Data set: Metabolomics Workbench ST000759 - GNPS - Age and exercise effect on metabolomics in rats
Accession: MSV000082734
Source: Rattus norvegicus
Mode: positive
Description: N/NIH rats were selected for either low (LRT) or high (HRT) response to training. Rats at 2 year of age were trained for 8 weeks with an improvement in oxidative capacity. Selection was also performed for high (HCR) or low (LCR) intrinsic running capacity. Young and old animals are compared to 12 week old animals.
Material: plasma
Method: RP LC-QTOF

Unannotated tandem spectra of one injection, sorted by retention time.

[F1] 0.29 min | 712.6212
m/z	Height
89.056	44
133.080	94
177.103	52
327.187	24
371.210	24
415.234	24
459.261	23
503.283	21
699.629	22
703.887	58
704.137	21
705.978	21
708.144	100
708.394	41
708.643	26
708.982	26
709.183	32
709.383	38

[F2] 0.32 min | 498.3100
m/z	Height
87.042	8
89.057	41
133.080	63
177.104	30
195.114	12
221.128	8
239.138	15
283.163	16
287.137	8
327.186	17
331.160	7
371.211	20
415.236	25
459.259	19
481.262	64
486.939	100
487.274	21
492.948	21

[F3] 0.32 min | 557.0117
m/z	Height
89.061	26
133.086	44
177.112	24
221.137	6
239.148	9
283.176	11
327.201	13
371.228	14
415.252	14
459.279	14
503.306	10
539.984	29
545.660	66
545.994	11
547.329	8
551.336	86
551.668	16
557.010	100

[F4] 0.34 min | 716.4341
m/z	Height
89.061	4
133.086	8
177.111	5
239.147	2
283.175	2
327.200	2
331.178	2
371.228	2
375.202	2
415.252	2
419.227	2
459.281	1
463.251	2
699.408	19
707.920	49
708.422	1
714.148	1
716.430	100

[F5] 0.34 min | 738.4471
m/z	Height
89.061	6
133.086	11
177.111	7
239.150	3
283.174	3
327.201	3
371.229	4
375.202	3
419.228	3
503.306	3
721.420	26
729.934	82
730.444	3
736.011	4
738.438	100

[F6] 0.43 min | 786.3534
m/z	Height
590.293	2
734.324	5
735.010	2
737.364	100
756.338	33
756.859	3
786.356	47

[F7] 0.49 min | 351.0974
m/z	Height
84.082	1
104.993	1
127.081	1
196.148	1
237.114	2
252.924	11
269.005	3
291.118	3
291.156	2
315.229	2
319.137	4
333.245	3
334.172	2
351.101	100

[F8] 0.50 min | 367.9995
m/z	Height
101.066	2
102.130	2
164.966	6
234.022	2
236.034	16
263.988	5
264.991	3
278.008	25
291.239	4
297.214	2
307.982	4
315.226	7
321.994	10
324.008	8
333.205	5
333.240	5
351.234	13
368.002	100

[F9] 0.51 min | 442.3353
m/z	Height
59.052	14
88.113	5
102.129	4
117.093	9
153.061	2
175.132	18
233.174	14
291.223	3
405.957	4
407.283	4
425.191	7
425.310	100
442.336	96

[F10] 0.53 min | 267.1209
m/z	Height
57.035	9
61.030	11
69.035	26
85.031	21
91.056	11
93.072	26
121.066	100
129.054	20
133.100	7
147.065	22
155.048	12
203.173	12
207.140	19
221.152	7
237.152	7
249.151	15
249.182	9
249.191	19

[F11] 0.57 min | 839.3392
m/z	Height
425.137	29
453.168	100
839.341	16

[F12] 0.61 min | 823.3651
m/z	Height
409.161	23
437.193	100
453.164	2
823.365	29

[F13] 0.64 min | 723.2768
m/z	Height
291.235	4
337.102	41
409.162	100
437.191	2
453.164	28
663.121	5
663.194	5
723.283	19

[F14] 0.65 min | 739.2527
m/z	Height
353.080	7
425.137	100
453.169	3
730.432	7
730.933	5
739.244	8

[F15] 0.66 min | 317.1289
m/z	Height
79.056	8
97.064	10
98.979	12
105.036	8
109.064	22
136.918	11
136.941	10
149.061	30
150.062	28
151.064	17
196.920	24
196.952	100
234.119	7
256.967	87
257.008	31
257.110	12
281.227	19
299.243	16

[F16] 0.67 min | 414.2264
m/z	Height
55.059	2
83.087	8
88.113	12
100.112	93
414.228	100

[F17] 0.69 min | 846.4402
m/z	Height
119.086	10
135.082	3
281.141	3
415.211	100
432.239	40
846.444	31

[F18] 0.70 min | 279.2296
m/z	Height
54.988	2
98.976	100
149.023	19
158.996	15
159.033	85
177.045	3
201.046	14
219.020	3
219.054	16
219.090	21
279.232	7

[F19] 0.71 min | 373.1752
m/z	Height
59.063	91
88.115	5
100.111	3
253.018	4
355.233	6
355.264	6
356.114	7
356.146	2
356.227	2
373.174	100

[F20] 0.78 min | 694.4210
m/z	Height
89.061	1
133.083	4
155.077	2
177.115	4
184.069	2
283.176	3
290.272	2
331.157	2
371.231	2
507.278	2
547.341	2
564.362	2
579.532	22
634.165	7
634.182	4
677.392	14
685.904	24
694.423	100

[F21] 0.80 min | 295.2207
m/z	Height
57.073	6
137.057	5
161.096	13
162.102	16
165.018	10
165.053	12
166.059	10
176.117	9
179.105	9
193.119	8
194.123	9
203.108	10
204.109	21
221.116	35
222.121	100
235.167	13
277.216	27
278.183	37

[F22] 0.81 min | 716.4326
m/z	Height
89.062	2
133.088	4
177.112	2
221.142	2
287.155	1
415.253	2
533.301	2
608.385	2
616.167	5
617.161	4
617.185	9
656.136	4
656.162	4
698.404	3
699.401	11
699.425	4
707.924	31
716.434	100

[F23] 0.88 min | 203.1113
m/z	Height
82.999	100
101.009	49
102.131	12
111.004	4
115.085	6
120.962	8
125.046	4
143.058	51
161.061	2
161.100	13
203.113	49

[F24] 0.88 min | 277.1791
m/z	Height
79.059	4
98.976	69
137.055	7
138.971	5
156.935	13
157.017	100
158.011	5
158.998	7
161.104	5
175.117	4
179.107	10
203.107	8
216.994	18
217.045	8
217.077	17
221.107	15
221.124	5
277.179	33

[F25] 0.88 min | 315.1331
m/z	Height
88.111	3
98.981	5
121.096	2
122.072	2
134.882	4
148.115	4
149.058	14
194.953	2
195.042	1
196.931	1
217.100	2
255.138	3
256.967	5
280.229	8
280.238	5
298.249	21
315.134	100

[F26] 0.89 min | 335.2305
m/z	Height
59.062	37
59.073	13
88.112	20
102.132	16
149.018	24
149.031	7
154.931	13
210.029	19
256.965	43
275.014	9
275.153	13
317.239	9
318.254	5
335.235	100

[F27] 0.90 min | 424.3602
m/z	Height
59.062	4
84.085	4
88.111	4
89.063	7
133.085	28
177.110	6
239.150	82
253.198	6
347.029	5
364.189	4
364.237	7
365.142	5
407.333	36
407.353	4
424.366	100

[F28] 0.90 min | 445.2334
m/z	Height
59.063	22
102.127	20
103.092	2
103.130	6
202.963	5
220.978	3
315.095	4
315.173	4
333.092	4
384.925	4
384.972	4
385.177	2
445.231	100

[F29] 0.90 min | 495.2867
m/z	Height
59.062	2
88.113	2
184.068	4
216.953	6
374.936	5
375.148	1
390.942	4
413.263	3
434.994	4
435.067	1
478.366	5
495.290	100

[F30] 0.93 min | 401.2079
m/z	Height
59.063	85
88.112	15
258.975	3
296.959	2
341.089	5
341.106	2
401.205	100

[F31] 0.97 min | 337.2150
m/z	Height
59.066	2
88.112	2
98.981	1
100.115	1
154.094	2
201.047	3
216.935	2
216.951	7
254.105	1
254.151	6
276.910	4
277.178	5
277.207	4
279.092	9
295.136	3
319.231	3
337.216	100

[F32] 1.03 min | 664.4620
m/z	Height
89.057	2
133.087	2
177.107	1
177.123	1
184.076	1
233.193	3
259.210	1
274.277	1
277.216	4
321.252	2
531.246	1
535.311	2
580.294	2
620.252	1
647.432	12
647.466	2
662.362	1
664.461	100

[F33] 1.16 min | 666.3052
m/z	Height
104.108	3
184.073	1
367.199	10
503.198	4
547.221	2
547.247	1
550.250	9
550.279	1
550.300	1
567.326	2
584.300	2
590.315	1
606.288	32
608.372	1
612.960	2
622.278	4
648.165	2
666.306	100

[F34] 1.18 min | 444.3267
m/z	Height
57.078	6
89.061	14
100.114	8
102.128	8
121.064	15
133.085	9
165.092	6
165.106	8
185.117	6
209.114	21
233.184	5
277.215	5
315.180	74
321.244	8
347.322	6
399.246	37
399.275	6
427.308	100

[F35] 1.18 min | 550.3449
m/z	Height
104.108	3
119.048	2
119.085	10
129.054	1
131.006	2
161.014	4
265.113	3
272.254	3
361.266	4
367.285	3
399.175	4
447.251	5
491.278	29
533.219	1
533.251	25
542.327	3
548.599	6
550.348	100

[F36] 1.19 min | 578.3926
m/z	Height
184.074	21
502.329	5
520.340	100
578.389	16

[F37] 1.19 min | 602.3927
m/z	Height
104.108	2
184.073	15
526.327	6
544.339	100
602.391	13

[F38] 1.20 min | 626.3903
m/z	Height
104.108	3
184.073	13
550.328	5
568.339	100
626.390	10

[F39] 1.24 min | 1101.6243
m/z	Height
499.221	2
523.221	2
558.296	13
566.327	1
582.297	14
1101.631	100

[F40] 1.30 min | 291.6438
m/z	Height
67.060	7
104.102	17
105.068	9
109.100	3
112.991	17
118.918	5
124.995	33
162.946	83
166.062	26
184.075	100
192.957	27
208.003	21
240.102	51

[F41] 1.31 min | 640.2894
m/z	Height
203.010	2
262.083	4
304.020	4
477.179	10
483.247	4
499.218	6
499.244	2
507.275	2
524.234	2
537.184	29
542.306	7
542.331	14
558.294	35
580.257	3
580.289	8
582.306	2
622.359	5
640.291	100

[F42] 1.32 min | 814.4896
m/z	Height
104.109	6
184.067	2
337.274	3
483.249	33
484.249	12
507.244	12
508.254	4
518.321	4
542.322	100
543.323	45
544.332	5
558.310	3
559.274	3
566.318	54
567.319	27
582.285	4
811.925	3
814.486	59

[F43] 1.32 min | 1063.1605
m/z	Height
104.108	1
184.073	1
483.251	2
484.250	1
502.336	1
520.335	4
521.345	1
542.323	4
543.329	2
544.307	1
544.344	2
803.483	1
1039.665	3
1040.668	2
1059.734	1
1061.617	1
1061.658	2
1063.158	100

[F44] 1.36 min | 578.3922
m/z	Height
104.107	2
184.073	11
502.328	7
520.339	100
578.392	13

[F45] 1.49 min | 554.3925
m/z	Height
104.107	2
184.073	18
478.330	7
496.340	100
554.394	14

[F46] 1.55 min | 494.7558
m/z	Height
104.104	38
104.116	75
184.065	100

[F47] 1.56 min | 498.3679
m/z	Height
86.098	5
104.108	26
105.111	10
106.113	3
124.999	7
184.073	100
185.076	50
186.078	36
315.281	7
421.262	4
480.335	73

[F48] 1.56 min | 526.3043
m/z	Height
88.117	5
104.108	18
162.942	2
184.069	10
203.008	8
327.209	9
419.176	6
459.231	6
459.256	20
467.258	4
478.269	4
508.307	26
518.322	64
526.308	100

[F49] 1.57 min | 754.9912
m/z	Height
104.108	5
184.075	10
459.247	23
478.334	7
496.342	78
518.323	100
519.318	3
754.991	52

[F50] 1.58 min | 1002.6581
m/z	Height
184.074	1
478.329	1
496.340	5
510.350	1
518.323	2
754.991	1
910.535	1
991.668	15
1002.657	100

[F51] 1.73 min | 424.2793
m/z	Height
89.061	3
133.086	5
155.009	34
239.147	21
253.255	8
407.256	100
407.336	21
424.282	35

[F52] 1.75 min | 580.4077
m/z	Height
104.107	2
184.073	11
504.345	7
522.355	100
580.408	16

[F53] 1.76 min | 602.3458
m/z	Height
100.112	7
104.107	4
416.255	3
417.262	5
419.277	8
441.241	2
485.263	40
503.238	12
543.269	9
544.338	100

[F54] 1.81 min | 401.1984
m/z	Height
59.061	1
88.113	2
214.949	1
240.225	1
281.175	4
281.193	1
296.954	1
303.215	1
340.945	1
340.972	1
341.094	5
341.184	10
343.198	9
359.184	2
401.198	100

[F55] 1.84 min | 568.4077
m/z	Height
104.107	2
184.073	17
492.346	6
510.356	100
568.409	15

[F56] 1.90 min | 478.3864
m/z	Height
88.074	4
88.113	100
95.088	3
100.111	3
184.071	4
337.271	4
355.079	8
425.345	31
460.290	3
478.384	84

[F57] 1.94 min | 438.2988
m/z	Height
88.111	1
89.064	2
133.085	6
155.013	2
239.149	18
256.971	1
266.285	21
284.298	13
319.199	4
364.264	1
378.234	3
385.326	1
403.321	1
420.275	2
420.289	9
421.313	5
421.351	25
438.299	100

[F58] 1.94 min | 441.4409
m/z	Height
59.062	4
88.113	100
184.070	4
239.132	4
319.183	15
319.212	10
321.192	7
321.209	34
354.199	5
378.333	16
380.219	5
383.304	43

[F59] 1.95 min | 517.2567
m/z	Height
57.072	5
104.107	15
119.084	29
414.278	8
457.284	49
458.291	100
458.318	17
515.728	21

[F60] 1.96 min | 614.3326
m/z	Height
104.107	4
146.982	4
203.009	3
327.286	3
344.063	2
415.256	3
451.219	37
473.266	43
496.151	2
511.230	6
512.341	3
532.339	99
554.320	15
555.161	5
561.404	2
597.457	5
611.305	2
614.338	100
